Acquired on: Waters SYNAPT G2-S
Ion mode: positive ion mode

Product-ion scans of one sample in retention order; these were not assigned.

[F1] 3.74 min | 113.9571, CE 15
(63.571,425)
(72.930,699)
(96.107,999)
(100.550,400)
(108.755,450)
(108.823,575)
(109.261,500)

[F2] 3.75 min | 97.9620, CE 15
(57.028,999)
(65.364,349)

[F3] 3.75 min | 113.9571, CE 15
(72.930,999)

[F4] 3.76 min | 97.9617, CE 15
(56.070,830)
(57.294,214)
(78.448,999)
(86.773,180)
(92.036,493)

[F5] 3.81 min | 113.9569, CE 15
(72.929,999)
(109.914,932)

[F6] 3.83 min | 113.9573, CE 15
(72.929,999)

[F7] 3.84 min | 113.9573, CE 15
(113.956,999)

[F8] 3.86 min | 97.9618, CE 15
(60.232,623)
(61.999,212)
(62.670,223)
(64.524,999)
(65.761,364)
(78.339,740)
(88.272,705)
(92.293,210)

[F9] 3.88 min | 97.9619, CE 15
(69.708,999)

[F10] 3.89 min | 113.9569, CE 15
(50.688,205)
(66.238,575)
(66.295,410)
(83.511,999)
(83.648,479)
(96.250,943)

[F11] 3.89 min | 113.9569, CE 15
(73.992,824)
(96.012,559)
(104.088,441)
(108.146,999)

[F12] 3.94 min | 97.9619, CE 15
(50.333,999)

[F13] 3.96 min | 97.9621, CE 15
(80.967,999)

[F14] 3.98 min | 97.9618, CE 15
(70.544,999)
(73.899,780)

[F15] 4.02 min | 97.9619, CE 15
(56.257,555)
(63.764,777)
(66.287,999)
(71.843,555)
(80.826,851)

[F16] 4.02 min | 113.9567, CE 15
(103.455,999)

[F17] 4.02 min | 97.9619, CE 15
(90.690,999)

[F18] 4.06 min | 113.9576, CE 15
(110.219,999)

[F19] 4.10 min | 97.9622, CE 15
(51.890,132)
(65.271,999)
(69.789,330)
(71.179,223)
(72.663,405)
(89.973,141)
(92.320,283)
(93.555,292)

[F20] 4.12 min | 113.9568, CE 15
(90.188,999)

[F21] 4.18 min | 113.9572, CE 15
(63.262,999)

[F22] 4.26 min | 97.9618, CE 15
(86.600,999)

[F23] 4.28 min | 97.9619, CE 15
(52.649,528)
(56.906,490)
(75.543,301)
(79.915,580)
(81.781,999)
(95.352,541)

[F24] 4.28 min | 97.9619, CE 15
(87.159,999)

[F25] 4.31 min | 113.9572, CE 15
(80.210,999)

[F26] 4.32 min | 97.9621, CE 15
(55.505,999)

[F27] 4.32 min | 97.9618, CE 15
(64.555,266)
(65.590,346)
(76.548,999)
(93.633,538)
(94.996,254)

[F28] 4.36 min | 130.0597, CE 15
(77.018,58)
(100.863,47)
(103.047,95)
(130.060,999)

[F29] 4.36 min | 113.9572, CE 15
(97.073,999)

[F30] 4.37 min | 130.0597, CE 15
(74.089,17)
(103.047,43)
(104.018,14)
(128.045,18)
(130.060,999)

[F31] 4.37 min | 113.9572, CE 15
(99.981,999)
(100.140,912)

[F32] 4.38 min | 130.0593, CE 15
(77.032,9)
(92.993,24)
(93.086,10)
(102.041,10)
(103.047,142)
(104.050,9)
(128.043,25)
(130.059,999)

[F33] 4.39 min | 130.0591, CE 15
(77.032,34)
(102.854,6)
(103.047,134)
(104.048,5)
(128.040,11)
(130.059,999)

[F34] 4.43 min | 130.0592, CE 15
(77.031,15)
(84.104,23)
(101.030,17)
(103.047,109)
(128.040,31)
(128.045,15)
(130.059,999)

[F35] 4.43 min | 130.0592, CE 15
(77.031,7)
(102.039,9)
(103.046,112)
(103.062,18)
(104.054,15)
(120.020,7)
(130.059,999)

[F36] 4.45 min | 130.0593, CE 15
(77.033,87)
(102.038,15)
(103.047,60)
(104.051,19)
(128.041,65)
(130.058,999)

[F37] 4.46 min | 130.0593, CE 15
(77.034,35)
(83.094,22)
(103.047,61)
(104.050,59)
(119.951,24)
(128.042,46)
(130.060,999)

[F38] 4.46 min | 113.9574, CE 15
(78.506,999)

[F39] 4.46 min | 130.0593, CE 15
(103.048,39)
(128.043,32)
(128.048,6)
(130.059,999)

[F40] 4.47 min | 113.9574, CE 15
(72.929,999)
(103.568,666)

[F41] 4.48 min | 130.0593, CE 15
(128.043,54)
(130.061,999)

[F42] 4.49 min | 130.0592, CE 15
(50.089,35)
(78.330,35)
(84.761,123)
(94.213,72)
(96.813,162)
(103.047,57)
(105.054,31)
(107.572,96)
(113.801,87)
(116.791,36)
(128.494,35)
(130.060,999)

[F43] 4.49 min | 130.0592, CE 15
(70.478,76)
(128.040,76)
(130.058,999)

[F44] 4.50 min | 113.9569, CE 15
(60.613,999)
(69.183,531)

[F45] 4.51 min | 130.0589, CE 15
(103.049,47)
(104.050,42)
(122.036,44)
(128.043,130)
(130.059,999)

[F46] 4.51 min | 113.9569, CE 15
(69.520,999)

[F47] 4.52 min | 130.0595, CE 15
(83.872,414)
(87.074,134)
(89.993,105)
(103.046,110)
(111.890,101)
(115.158,152)
(128.043,410)
(130.058,999)

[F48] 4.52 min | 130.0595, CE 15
(103.047,92)
(128.047,85)
(130.057,754)
(130.061,999)

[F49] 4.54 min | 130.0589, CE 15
(77.034,188)
(128.038,350)
(130.057,999)
(130.061,619)

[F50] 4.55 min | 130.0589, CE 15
(103.048,999)
(116.042,323)
(128.045,353)
(130.057,876)
(130.062,622)

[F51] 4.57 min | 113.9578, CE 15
(51.570,422)
(53.966,384)
(76.127,652)
(80.777,999)
(87.986,288)
(90.608,399)
(99.326,360)
(102.137,596)

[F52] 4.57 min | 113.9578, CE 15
(68.293,679)
(84.772,371)
(107.893,218)
(109.238,999)

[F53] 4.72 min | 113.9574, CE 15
(58.386,999)
(82.019,305)
(98.056,341)
(98.601,451)
(100.601,488)

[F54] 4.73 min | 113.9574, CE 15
(114.116,999)

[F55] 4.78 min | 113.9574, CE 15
(64.716,999)
(72.929,262)

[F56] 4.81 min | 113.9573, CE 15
(69.500,999)

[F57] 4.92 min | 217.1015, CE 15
(86.996,179)
(107.066,55)
(111.980,343)
(112.896,77)
(112.984,101)
(113.960,65)
(124.954,226)
(130.002,109)
(133.098,156)
(150.939,133)
(151.860,55)
(162.084,187)
(205.097,113)
(217.101,999)

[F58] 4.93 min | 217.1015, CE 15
(110.970,999)
(128.057,317)
(130.995,439)
(136.925,231)
(144.072,329)
(217.103,816)

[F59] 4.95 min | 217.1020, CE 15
(59.019,365)
(93.065,999)
(95.958,254)
(100.923,904)
(102.917,523)
(105.063,254)
(115.047,492)
(118.914,365)
(120.076,523)
(121.000,967)
(128.891,412)
(141.006,538)

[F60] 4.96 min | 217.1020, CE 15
(112.985,210)
(116.923,395)
(118.915,999)
(152.926,444)
(168.015,173)
(171.030,518)
(217.103,493)

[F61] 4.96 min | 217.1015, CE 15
(67.993,575)
(71.051,333)
(82.041,424)
(91.038,969)
(96.973,288)
(112.986,999)
(134.937,303)
(141.005,333)
(142.813,484)
(165.976,318)
(182.839,605)
(201.047,560)
(201.795,409)
(217.103,636)

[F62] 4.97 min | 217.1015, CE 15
(110.967,644)
(133.098,999)
(136.926,444)
(157.022,489)
(170.134,644)
(171.030,399)
(187.068,622)
(201.047,467)
(203.138,422)

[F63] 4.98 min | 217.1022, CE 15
(77.032,333)
(86.109,184)
(90.863,468)
(92.894,310)
(96.082,364)
(103.875,198)
(107.074,198)
(140.045,208)
(147.069,999)
(149.077,583)
(161.125,208)
(161.913,541)
(191.933,323)
(217.103,926)

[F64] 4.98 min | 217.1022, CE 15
(58.035,303)
(112.986,373)
(120.037,374)
(136.928,398)
(160.119,549)
(186.053,606)
(191.198,436)
(217.100,999)

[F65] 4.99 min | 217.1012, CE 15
(87.873,67)
(96.987,176)
(112.984,72)
(118.914,301)
(120.049,158)
(136.923,469)
(157.994,158)
(158.900,76)
(162.175,91)
(181.213,191)
(193.773,91)
(202.050,100)
(214.096,91)
(217.101,999)

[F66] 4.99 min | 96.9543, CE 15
(59.993,813)
(60.026,710)
(84.571,999)

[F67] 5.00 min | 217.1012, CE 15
(70.971,375)
(82.974,724)
(84.955,475)
(110.967,999)
(112.982,849)
(156.885,924)

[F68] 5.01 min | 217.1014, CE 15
(57.018,263)
(60.916,245)
(92.042,579)
(94.072,596)
(118.895,780)
(132.082,193)
(142.062,543)
(145.071,202)
(148.908,359)
(154.924,228)
(166.016,999)
(191.011,263)
(199.807,245)
(217.103,342)

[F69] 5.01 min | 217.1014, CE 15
(112.984,404)
(118.912,237)
(138.985,670)
(157.012,250)
(177.124,263)
(190.072,394)
(199.087,276)
(217.101,999)

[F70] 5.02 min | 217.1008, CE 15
(55.988,229)
(80.938,235)
(98.026,235)
(111.896,423)
(112.983,294)
(116.906,376)
(116.925,646)
(119.922,517)
(141.006,364)
(148.983,306)
(156.206,447)
(181.988,434)
(201.941,376)
(217.104,999)

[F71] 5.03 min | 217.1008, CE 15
(130.895,486)
(134.065,500)
(136.914,305)
(136.926,416)
(137.104,458)
(143.065,236)
(145.097,305)
(147.029,486)
(185.958,375)
(201.041,500)
(217.101,999)

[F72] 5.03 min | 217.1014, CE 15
(54.914,554)
(96.988,385)
(112.982,361)
(118.912,530)
(134.934,999)
(156.986,493)
(171.026,421)
(173.064,337)
(175.956,493)
(197.835,445)
(201.045,325)
(204.884,397)
(207.980,313)
(217.102,626)

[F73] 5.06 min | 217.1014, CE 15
(94.893,558)
(112.982,272)
(118.913,999)
(128.055,257)
(130.917,337)
(136.914,908)

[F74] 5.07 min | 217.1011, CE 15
(91.048,949)
(100.927,475)
(171.030,774)
(173.911,999)
(201.047,849)
(210.096,425)

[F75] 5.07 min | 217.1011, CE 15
(112.984,393)
(116.924,912)
(118.914,769)
(130.919,411)
(136.915,626)
(136.927,999)
(202.119,286)
(203.124,876)
(205.143,340)
(217.101,626)

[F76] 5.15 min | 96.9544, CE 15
(68.467,999)
(73.482,333)

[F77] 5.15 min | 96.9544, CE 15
(82.532,999)

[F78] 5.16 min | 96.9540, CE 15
(73.985,595)
(94.432,999)

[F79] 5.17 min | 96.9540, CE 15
(65.793,999)
(71.455,326)

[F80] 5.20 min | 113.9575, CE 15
(104.315,999)

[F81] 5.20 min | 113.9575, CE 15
(114.082,999)

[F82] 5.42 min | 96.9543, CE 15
(75.404,999)

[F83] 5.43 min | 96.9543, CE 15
(57.744,999)

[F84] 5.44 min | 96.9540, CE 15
(65.265,223)
(80.922,999)

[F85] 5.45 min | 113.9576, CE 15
(57.742,999)

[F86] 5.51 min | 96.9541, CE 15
(51.678,999)
(93.105,950)

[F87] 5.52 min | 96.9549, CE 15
(82.735,999)

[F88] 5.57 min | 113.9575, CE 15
(50.561,970)
(75.844,514)
(81.083,713)
(86.285,999)
(87.479,450)

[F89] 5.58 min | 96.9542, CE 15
(57.923,999)

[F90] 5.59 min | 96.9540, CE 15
(63.372,975)
(77.026,999)

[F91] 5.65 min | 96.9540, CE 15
(65.085,999)
